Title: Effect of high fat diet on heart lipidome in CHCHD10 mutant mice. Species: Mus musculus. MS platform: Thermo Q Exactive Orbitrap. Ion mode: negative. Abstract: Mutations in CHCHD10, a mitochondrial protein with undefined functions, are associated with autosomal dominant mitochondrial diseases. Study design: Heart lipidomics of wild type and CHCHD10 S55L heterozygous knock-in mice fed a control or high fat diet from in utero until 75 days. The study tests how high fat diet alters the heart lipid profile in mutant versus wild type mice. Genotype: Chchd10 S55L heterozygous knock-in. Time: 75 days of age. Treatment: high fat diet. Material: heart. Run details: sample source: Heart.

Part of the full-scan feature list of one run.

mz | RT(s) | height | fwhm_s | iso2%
782.3898 | 1327 | 1.3e5 | 7 | 95
632.8871 | 1327 | 1.2e5 | 29 | -
797.3846 | 1327 | 1.2e5 | 6 | -
600.8968 | 1327 | 7.0e4 | 16 | -
808.4051 | 1327 | 5.8e4 | 6 | 100
655.5629 | 1328 | 2.6e5 | 8 | -
326.1880 | 1328 | 1.6e5 | 79 | -
1054.7861 | 1328 | 1.0e5 | 11 | -
254.0649 | 1328 | 8.1e4 | 42 | -
1215.7816 | 1328 | 6.7e4 | 9 | -
1103.7522 | 1328 | 5.8e4 | 17 | -
741.6372 | 1328 | 5.4e4 | 8 | -
570.9022 | 1328 | 5.1e4 | 13 | -
601.8966 | 1329 | 8.7e4 | 16 | -
1120.7424 | 1329 | 6.9e4 | 15 | -
859.5268 | 1329 | 6.3e4 | 12 | -
886.5558 | 1329 | 5.3e4 | 14 | -
944.7765 | 1329 | 5.3e4 | 20 | -
771.4801 | 1331 | 2.9e5 | 7 | 62
791.5405 | 1331 | 2.3e5 | 15 | 22
807.4576 | 1331 | 1.7e5 | 8 | 101
958.7913 | 1331 | 1.5e5 | 7 | -
833.7007 | 1331 | 1.3e5 | 12 | -
972.8068 | 1331 | 1.1e5 | 8 | -
603.8929 | 1331 | 7.8e4 | 28 | -
986.8212 | 1331 | 7.6e4 | 6 | -
814.6312 | 1331 | 6.8e4 | 8 | -
1038.7777 | 1331 | 6.5e4 | 14 | -
781.5107 | 1331 | 6.3e4 | 6 | -
632.9387 | 1331 | 5.8e4 | 31 | -
744.5906 | 1331 | 5.1e4 | 9 | -
646.6123 | 1332 | 4.3e5 | 12 | 13
760.6083 | 1332 | 3.6e5 | 15 | 19
715.6207 | 1332 | 2.5e5 | 9 | -
806.5982 | 1332 | 1.9e5 | 14 | -
688.6036 | 1332 | 1.1e5 | 8 | -
271.0551 | 1332 | 8.8e4 | 44 | -
654.6052 | 1332 | 8.5e4 | 7 | -
604.8903 | 1332 | 5.9e4 | 15 | -
297.2437 | 1332 | 5.5e4 | 247 | -
1099.7792 | 1332 | 5.1e4 | 11 | -
784.6232 | 1333 | 2.9e5 | 9 | -
890.6866 | 1333 | 2.7e5 | 9 | 18
698.6313 | 1333 | 2.6e5 | 9 | 16
916.7028 | 1333 | 2.3e5 | 9 | 16
758.6077 | 1333 | 2.1e5 | 8 | -
1493.9491 | 1333 | 2.0e5 | 9 | -
718.6382 | 1333 | 1.1e5 | 8 | -
728.6439 | 1333 | 9.1e4 | 14 | -
393.1723 | 1333 | 8.5e4 | 45 | -
379.1565 | 1333 | 7.8e4 | 43 | -
1085.7803 | 1333 | 7.7e4 | 11 | -
735.6280 | 1333 | 7.6e4 | 8 | -
377.2732 | 1333 | 7.5e4 | 83 | -
918.7592 | 1333 | 7.2e4 | 6 | -
788.5472 | 1333 | 6.0e4 | 18 | -
907.6787 | 1333 | 5.9e4 | 6 | -
933.6931 | 1333 | 4.9e4 | 7 | -
745.4640 | 1334 | 2.8e5 | 8 | 67
780.5828 | 1334 | 2.5e5 | 9 | -
783.4390 | 1334 | 2.2e5 | 7 | 28
807.6841 | 1334 | 2.1e5 | 8 | -
1367.9036 | 1334 | 1.9e5 | 11 | 47
781.4412 | 1334 | 1.9e5 | 8 | -
765.5221 | 1334 | 1.7e5 | 9 | -
932.7761 | 1334 | 1.6e5 | 8 | -
1304.1969 | 1334 | 7.4e4 | 7 | 76
833.5110 | 1334 | 6.7e4 | 5 | -
755.4940 | 1334 | 6.4e4 | 7 | -
782.5124 | 1334 | 6.0e4 | 12 | -
734.5925 | 1335 | 6.6e5 | 8 | 9
1004.7707 | 1335 | 1.8e5 | 8 | -
396.1466 | 1335 | 9.2e4 | 34 | -
1278.1806 | 1335 | 8.9e4 | 6 | 56
870.7051 | 1335 | 8.2e4 | 7 | -
718.5768 | 1335 | 7.2e4 | 8 | -
424.1783 | 1335 | 6.8e4 | 37 | -
761.5277 | 1335 | 6.0e4 | 8 | -
1543.9657 | 1336 | 3.0e5 | 8 | -
666.5464 | 1336 | 1.8e5 | 11 | -
786.6366 | 1336 | 1.8e5 | 12 | 13
624.5944 | 1336 | 6.2e4 | 9 | -
1126.7995 | 1336 | 6.0e4 | 12 | -
676.6258 | 1336 | 4.9e4 | 8 | -
887.7242 | 1338 | 2.5e5 | 11 | 14
1030.7857 | 1338 | 1.1e5 | 13 | 39
1566.9653 | 1338 | 1.1e5 | 41 | -
650.6103 | 1338 | 1.1e5 | 9 | -
748.4027 | 1338 | 6.1e4 | 7 | -
904.7120 | 1338 | 6.1e4 | 8 | -
782.5881 | 1338 | 5.1e4 | 7 | -
1393.9186 | 1340 | 2.5e5 | 11 | -
1419.9350 | 1341 | 4.3e5 | 12 | -
1441.9150 | 1341 | 7.7e4 | 5 | -
1491.9282 | 1341 | 6.9e4 | 9 | -
755.6541 | 1341 | 4.9e4 | 8 | -
1552.9095 | 1342 | 1.6e5 | 6 | 53
1530.9266 | 1342 | 1.4e5 | 6 | 59
980.7703 | 1342 | 1.3e5 | 8 | 24
1006.7848 | 1342 | 8.2e4 | 11 | -
1061.7787 | 1342 | 6.2e4 | 26 | -
248.9220 | 1342 | 6.1e4 | 49 | -
1483.9059 | 1344 | 5.9e4 | 8 | -
1012.7709 | 1345 | 3.8e5 | 13 | -
828.6502 | 1345 | 2.5e5 | 8 | 15
1580.9392 | 1345 | 1.2e5 | 8 | -
696.6428 | 1345 | 7.8e4 | 8 | -
738.6634 | 1345 | 6.9e4 | 9 | -
726.5613 | 1345 | 5.6e4 | 8 | -
793.6573 | 1345 | 5.4e4 | 9 | -
723.6263 | 1346 | 1.8e5 | 11 | -
985.7488 | 1346 | 1.6e5 | 8 | 25
1195.8140 | 1346 | 6.6e4 | 9 | -
685.6113 | 1347 | 2.4e5 | 7 | -
1585.9371 | 1347 | 1.1e5 | 8 | 43
380.2718 | 1347 | 8.3e4 | 25 | -
339.2001 | 1348 | 5.9e5 | 83 | 6
706.6359 | 1348 | 5.8e5 | 12 | 12
712.6477 | 1348 | 5.2e5 | 8 | 11
669.6241 | 1348 | 4.8e5 | 8 | -
1011.7645 | 1348 | 4.2e5 | 12 | -
297.1532 | 1348 | 2.7e5 | 80 | -
1433.9507 | 1348 | 2.6e5 | 13 | 41
729.6370 | 1348 | 2.0e5 | 8 | 10
1533.9258 | 1348 | 1.0e5 | 14 | -
747.4799 | 1348 | 9.3e4 | 14 | -
658.5953 | 1348 | 7.0e4 | 5 | -
327.1805 | 1348 | 5.3e4 | 17 | -
634.6119 | 1349 | 2.7e5 | 8 | -
946.7910 | 1349 | 2.1e5 | 6 | 26
960.8063 | 1349 | 2.0e5 | 6 | 21
1545.9757 | 1349 | 1.7e5 | 20 | 61
748.6076 | 1349 | 1.6e5 | 6 | -
974.8225 | 1349 | 1.2e5 | 6 | -
1369.9192 | 1349 | 1.1e5 | 6 | 40
1014.7847 | 1349 | 1.0e5 | 13 | -
763.6035 | 1349 | 6.9e4 | 7 | -
1063.7947 | 1349 | 6.3e4 | 11 | 59
702.6180 | 1349 | 6.1e4 | 7 | -
1219.7989 | 1349 | 5.4e4 | 5 | -
774.6285 | 1349 | 5.0e4 | 6 | -
775.5496 | 1349 | 4.9e4 | 11 | -
1493.9459 | 1351 | 5.5e5 | 5 | -
1056.8014 | 1351 | 1.5e5 | 7 | -
988.7752 | 1351 | 6.7e4 | 7 | -
1443.9302 | 1352 | 2.3e5 | 6 | -
759.7598 | 1352 | 1.4e5 | 12 | -
1417.9151 | 1352 | 7.9e4 | 8 | -
309.1709 | 1352 | 5.7e4 | 20 | -
1127.8094 | 1353 | 1.3e5 | 6 | -
1532.9363 | 1353 | 9.0e4 | 7 | -
735.4792 | 1353 | 5.2e4 | 10 | -
875.8444 | 1353 | 5.0e4 | 9 | -
582.5297 | 1353 | 4.9e4 | 18 | -
780.6031 | 1354 | 2.1e5 | 8 | -
735.9808 | 1354 | 1.3e5 | 8 | -
215.0099 | 1355 | 2.3e5 | 296 | -
1432.9379 | 1355 | 1.9e5 | 10 | -
361.8728 | 1355 | 1.0e5 | 9 | -
1449.2107 | 1356 | 5.4e5 | 12 | -
779.5988 | 1356 | 2.5e5 | 9 | -
665.6208 | 1356 | 1.9e5 | 8 | -
1448.3124 | 1356 | 1.7e5 | 10 | -
1485.9119 | 1356 | 1.4e5 | 15 | 86
695.4666 | 1356 | 1.0e5 | 12 | -
1447.7198 | 1358 | 5.9e5 | 10 | -
1448.2590 | 1358 | 3.8e5 | 10 | -
362.1197 | 1358 | 2.1e5 | 10 | -
1450.7854 | 1358 | 2.0e5 | 7 | -
1450.2654 | 1358 | 1.7e5 | 9 | -
1419.9194 | 1358 | 1.6e5 | 7 | -
1446.4769 | 1358 | 1.6e5 | 9 | -
849.4690 | 1358 | 1.3e5 | 13 | -
1390.8829 | 1358 | 1.3e5 | 10 | -
581.5263 | 1358 | 1.3e5 | 31 | -
1546.8771 | 1358 | 1.3e5 | 13 | -
362.3706 | 1358 | 1.2e5 | 7 | -
748.4857 | 1358 | 1.0e5 | 16 | -
1449.3797 | 1359 | 2.3e5 | 8 | -
742.5386 | 1360 | 5.4e5 | 7 | -
790.5395 | 1360 | 5.4e5 | 7 | -
832.6061 | 1360 | 5.1e5 | 6 | -
736.4869 | 1360 | 5.1e5 | 9 | -
609.5572 | 1360 | 1.9e5 | 22 | -
1447.4985 | 1360 | 1.8e5 | 8 | -
632.9380 | 1360 | 5.1e4 | 16 | -
682.6359 | 1361 | 3.3e5 | 7 | -
1032.8005 | 1361 | 1.4e5 | 6 | -
720.6518 | 1362 | 1.8e5 | 10 | -
684.6070 | 1363 | 3.3e5 | 8 | 38
1165.9900 | 1363 | 2.0e5 | 354 | -
219.0146 | 1363 | 1.5e5 | 282 | -
1008.8019 | 1363 | 1.0e5 | 7 | -
1548.8930 | 1363 | 8.4e4 | 15 | -
726.6615 | 1363 | 8.0e4 | 9 | -
1519.9506 | 1363 | 6.9e4 | 7 | -
368.4981 | 1363 | 6.3e4 | 9 | -
1048.8000 | 1363 | 5.0e4 | 6 | -
648.6275 | 1365 | 2.9e5 | 7 | -
1461.9794 | 1365 | 2.8e5 | 10 | 50
